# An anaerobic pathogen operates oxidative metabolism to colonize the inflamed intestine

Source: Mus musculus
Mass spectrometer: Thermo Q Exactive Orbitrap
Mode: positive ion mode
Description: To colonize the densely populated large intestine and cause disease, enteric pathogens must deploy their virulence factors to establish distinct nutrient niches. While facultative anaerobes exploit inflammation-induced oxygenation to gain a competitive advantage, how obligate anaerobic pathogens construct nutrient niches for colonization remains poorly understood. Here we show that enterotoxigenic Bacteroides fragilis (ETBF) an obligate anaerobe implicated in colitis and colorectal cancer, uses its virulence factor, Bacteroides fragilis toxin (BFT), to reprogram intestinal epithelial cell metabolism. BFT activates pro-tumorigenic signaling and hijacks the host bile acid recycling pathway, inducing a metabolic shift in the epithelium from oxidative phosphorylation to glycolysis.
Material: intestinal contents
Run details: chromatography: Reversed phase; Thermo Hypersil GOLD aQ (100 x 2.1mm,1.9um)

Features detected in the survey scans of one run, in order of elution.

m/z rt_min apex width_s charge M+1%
531.3099 11.15 2.6e6 3 1 28
118.0861 11.15 2.2e6 4 - -
628.2930 11.15 1.1e6 3 2 46
317.1494 11.17 8.9e5 3 1 20
711.7037 11.18 1.8e6 3 3 138
83.0608 11.18 1.2e6 6 - -
489.3070 11.22 1.2e6 8 1 29
260.1492 11.23 1.3e6 3 1 13
118.0861 11.25 2.1e6 5 - -
434.1809 11.27 9.5e5 3 1 28
613.2823 11.28 1.1e6 3 1 27
440.2489 11.29 4.6e6 3 1 20
118.0861 11.29 2.3e6 3 - -
83.0609 11.29 1.4e6 9 - -
612.3714 11.29 1.3e6 3 2 63
445.2042 11.29 1.2e6 3 1 23
630.0227 11.29 1.0e6 3 3 96
425.5798 11.29 1.0e6 3 3 64
287.0549 11.30 1.1e6 3 1 15
442.1642 11.37 5.1e6 3 1 20
464.1463 11.37 2.4e6 3 1 20
990.9536 11.37 2.6e6 3 2 115
660.9716 11.37 1.2e6 3 3 108
664.8276 11.37 2.3e6 3 2 71
83.0608 11.40 1.4e6 3 - -
584.3523 11.41 1.3e6 3 3 90
876.0245 11.41 1.1e6 2 2 100
740.4299 11.42 2.1e6 3 2 79
463.1838 11.43 3.6e6 4 1 26
903.3784 11.43 1.9e6 3 1 53
118.0861 11.45 2.3e6 10 - -
83.0609 11.46 1.3e6 3 - -
83.0609 11.49 1.4e6 3 - -
741.6432 11.49 1.1e6 2 1 7
307.0576 11.50 1.4e6 4 1 16
118.0862 11.50 2.6e6 3 - -
593.5162 11.50 8.8e5 3 - -
477.2782 11.52 1.3e6 2 1 25
118.0861 11.55 2.2e6 2 - -
118.0861 11.60 2.1e6 4 - -
83.0609 11.61 1.2e6 6 - -
825.5077 11.61 1.2e6 3 1 40
440.2488 11.61 1.1e6 3 1 20
498.2882 11.64 4.0e6 5 1 29
533.3254 11.64 2.4e6 5 1 29
596.2557 11.64 1.9e6 4 1 32
480.2776 11.64 1.1e6 5 1 29
944.9591 11.64 1.1e6 3 2 91
927.9324 11.64 9.4e5 3 2 100
83.0608 11.64 1.5e6 3 - -
618.2374 11.65 2.2e6 7 1 33
616.2798 11.65 1.7e6 6 - -
685.8326 11.67 1.2e6 3 - -
784.6707 11.68 1.1e6 3 - -
627.5371 11.68 2.3e6 3 1 6
627.7377 11.68 1.9e6 3 - -
523.1157 11.68 1.2e6 3 3 60
627.9382 11.68 1.1e6 3 - -
522.9486 11.68 8.2e5 3 2 88
784.4201 11.69 1.7e6 3 - -
523.2828 11.69 1.7e6 2 - -
83.0608 11.69 1.4e6 3 - -
627.3365 11.69 1.3e6 3 1 26
784.1693 11.69 1.7e6 3 1 9
783.9188 11.70 9.1e5 3 - -
309.0869 11.74 1.2e6 4 1 20
118.0861 11.76 2.2e6 7 - -
118.0862 11.80 2.3e6 4 - -
362.2173 11.80 2.0e6 3 1 23
83.0609 11.81 1.3e6 4 - -
945.5052 11.83 2.3e6 3 1 50
83.0609 11.87 1.3e6 7 - -
573.7004 11.92 2.1e6 3 1 4
716.8734 11.92 1.7e6 3 2 45
573.9009 11.92 1.7e6 3 - -
716.6227 11.92 1.1e6 3 2 139
574.1014 11.92 9.1e5 3 - -
573.4998 11.92 1.4e6 2 1 11
529.2944 11.98 1.4e6 3 1 28
83.0609 11.99 1.2e6 4 - -
621.9363 11.99 9.1e5 3 - -
622.1367 11.99 8.4e5 2 - -
702.6181 12.01 1.7e6 3 2 46
562.2961 12.01 8.3e5 2 - -
702.3675 12.02 1.3e6 2 2 125
636.0622 12.03 8.9e5 2 2 41
467.2864 12.06 9.5e5 3 1 23
533.3257 12.07 1.6e6 3 1 30
480.2779 12.07 9.3e5 2 1 28
83.0609 12.09 1.4e6 5 - -
650.7055 12.09 3.5e6 3 3 114
992.8557 12.10 1.1e6 2 3 147
596.3172 12.10 4.5e6 2 - -
745.1445 12.10 4.4e6 2 2 47
596.5177 12.10 4.1e6 2 - -
744.8939 12.10 2.9e6 2 2 136
596.1167 12.10 2.8e6 3 1 15
596.7182 12.10 2.2e6 2 - -
596.9187 12.10 1.1e6 2 - -
83.0609 12.11 1.2e6 3 - -
118.0862 12.12 2.3e6 10 - -
587.2866 12.12 1.5e6 3 1 41
589.3023 12.16 3.0e6 2 1 36
516.2993 12.17 4.4e6 3 1 29
480.2781 12.17 3.4e6 3 1 28
538.2812 12.17 1.4e6 3 1 29
881.4313 12.17 9.4e5 2 1 61
498.2886 12.17 2.6e6 3 1 30
118.0862 12.17 2.4e6 2 - -
83.0609 12.18 1.3e6 2 - -
118.0862 12.19 2.2e6 2 - -
118.0862 12.22 2.2e6 2 - -
363.1948 12.22 8.5e5 3 1 18
589.3023 12.26 7.2e6 3 1 36
118.0862 12.27 2.2e6 3 - -
118.0862 12.30 2.1e6 2 - -
559.8160 12.32 1.3e6 3 2 62
118.0862 12.33 2.0e6 2 - -
804.6751 12.33 8.4e5 3 - -
804.2740 12.33 8.3e5 2 1 12
804.4745 12.33 1.2e6 2 1 6
809.8751 12.34 1.3e6 3 1 12
810.2762 12.34 1.3e6 2 - -
810.0757 12.34 1.3e6 3 - -
118.0862 12.35 2.1e6 3 - -
83.0609 12.36 1.3e6 6 - -
118.0862 12.41 2.0e6 3 - -
804.7142 12.43 8.7e5 3 3 139
83.0609 12.45 1.4e6 5 - -
531.3100 12.49 1.3e6 3 - -
83.0609 12.51 1.3e6 3 - -
489.3072 12.55 2.4e6 3 1 31
118.0862 12.55 2.2e6 3 - -
83.0609 12.55 1.4e6 7 - -
966.0877 12.57 2.7e6 3 2 111
644.3943 12.57 1.6e6 2 3 113
118.0862 12.61 2.1e6 2 - -
547.3050 12.63 9.3e5 3 1 28
392.2179 12.64 1.1e6 3 - -
751.4033 12.65 1.0e6 2 3 133
118.0862 12.65 2.1e6 2 - -
810.1581 12.67 9.0e5 2 2 65
810.4089 12.67 8.9e5 2 - -
118.0862 12.68 2.2e6 2 - -
344.2796 12.70 2.2e6 2 1 20
83.0609 12.70 1.4e6 3 - -
118.0862 12.71 2.2e6 2 - -
230.1752 12.71 8.6e5 3 1 14
83.0609 12.78 1.4e6 3 - -
118.0862 12.79 2.4e6 4 - -
872.4129 12.80 1.4e6 2 2 88
118.0862 12.82 2.6e6 3 - -
293.0419 12.83 1.2e6 2 1 19
83.0609 12.83 1.9e6 4 - -
671.8605 12.83 1.1e6 2 - -
671.6101 12.83 1.0e6 2 2 44
74.0964 12.85 1.1e6 37 - -
597.2877 12.86 5.0e6 3 1 28
118.0862 12.86 2.5e6 4 - -
344.2796 12.86 1.7e6 3 1 21
452.3120 12.86 7.3e6 2 1 28
118.0862 12.93 2.2e6 1 - -
118.0862 12.95 2.3e6 3 - -
84.0813 12.96 8.9e6 1 1 0
597.2876 12.96 1.2e6 3 1 28
216.1960 12.96 1.6e6 3 1 13
118.0862 12.98 2.3e6 2 - -
959.5210 13.00 2.6e6 3 1 51
83.0609 13.00 1.6e6 9 - -
746.0716 13.05 2.0e6 2 3 111
118.0862 13.06 2.3e6 2 - -
560.0565 13.06 1.2e6 2 2 34
559.8058 13.06 1.0e6 2 2 90
83.0609 13.07 1.5e6 1 - -
211.1330 13.07 1.1e6 2 - -
531.3101 13.07 3.2e6 2 1 30
118.0862 13.07 2.3e6 1 - -
301.0707 13.07 2.0e6 3 1 16
494.2572 13.09 3.0e6 2 1 29
118.0862 13.10 2.4e6 2 - -
118.0862 13.13 2.4e6 2 - -
211.1330 13.13 8.1e6 2 1 14
211.1329 13.14 7.9e6 2 - -
118.0862 13.16 2.4e6 3 - -
533.3257 13.17 3.9e6 2 1 28
517.3308 13.18 8.3e5 3 1 28
191.1642 13.25 1.1e6 5 - -
74.0964 13.25 9.0e5 4 - -
498.2884 13.26 3.7e6 3 1 27
118.0862 13.26 2.6e6 6 - -
538.2808 13.26 2.0e6 3 1 27
480.2778 13.26 1.2e6 3 1 31
876.9436 13.26 8.7e5 2 2 81
516.2991 13.27 6.7e6 3 1 28
118.0862 13.31 2.2e6 2 - -
974.4955 13.31 1.1e6 3 1 56
74.0964 13.31 8.2e5 4 - -
118.0862 13.32 2.4e6 1 - -
400.2694 13.32 8.6e5 2 1 23
504.2625 13.37 1.6e6 3 1 26
